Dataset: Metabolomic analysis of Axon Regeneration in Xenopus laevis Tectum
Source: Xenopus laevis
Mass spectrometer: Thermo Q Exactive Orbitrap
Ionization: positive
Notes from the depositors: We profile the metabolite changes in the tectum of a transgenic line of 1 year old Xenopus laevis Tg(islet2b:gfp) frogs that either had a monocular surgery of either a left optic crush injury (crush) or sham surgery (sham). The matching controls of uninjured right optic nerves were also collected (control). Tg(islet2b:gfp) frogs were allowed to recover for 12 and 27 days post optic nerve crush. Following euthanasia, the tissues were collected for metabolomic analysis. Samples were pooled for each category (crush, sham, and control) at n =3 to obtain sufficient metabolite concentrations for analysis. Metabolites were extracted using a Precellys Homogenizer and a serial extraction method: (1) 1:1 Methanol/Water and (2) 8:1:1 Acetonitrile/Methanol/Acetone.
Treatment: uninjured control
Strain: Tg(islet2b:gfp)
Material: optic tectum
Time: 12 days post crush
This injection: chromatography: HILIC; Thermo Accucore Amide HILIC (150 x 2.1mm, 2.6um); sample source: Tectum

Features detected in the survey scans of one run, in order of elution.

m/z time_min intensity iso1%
283.319 0.08 3.3e5 26
685.392 0.08 3.1e5 -
296.294 0.08 3.0e5 -
541.262 0.08 3.0e5 -
493.313 0.08 2.9e5 27
146.980 0.08 2.9e5 -
326.378 0.08 2.8e5 28
123.079 0.08 2.8e5 -
242.284 0.08 2.7e5 15
318.279 0.08 2.7e5 25
277.105 0.08 2.6e5 -
160.133 0.08 2.6e5 -
537.339 0.08 2.6e5 23
89.116 0.08 2.6e5 -
130.159 0.08 2.6e5 -
119.118 0.08 2.6e5 -
81.045 0.08 2.5e5 -
129.139 0.08 2.5e5 -
106.112 0.08 2.5e5 -
153.139 0.08 2.4e5 -
104.104 0.08 2.4e5 -
543.248 0.08 2.4e5 -
585.288 0.08 2.3e5 -
101.108 0.08 2.3e5 -
481.261 0.08 2.3e5 -
719.352 0.08 2.3e5 -
527.274 0.08 2.2e5 -
313.198 0.08 2.2e5 -
270.279 0.08 2.2e5 -
520.332 0.08 2.2e5 17
118.086 0.08 2.2e5 -
581.365 0.08 2.0e5 34
312.289 0.08 2.0e5 -
509.287 0.08 1.8e5 34
330.315 0.08 1.8e5 -
104.105 0.08 1.8e5 -
571.300 0.08 1.7e5 -
97.076 0.08 1.7e5 -
150.128 0.08 1.7e5 -
625.391 0.08 1.6e5 32
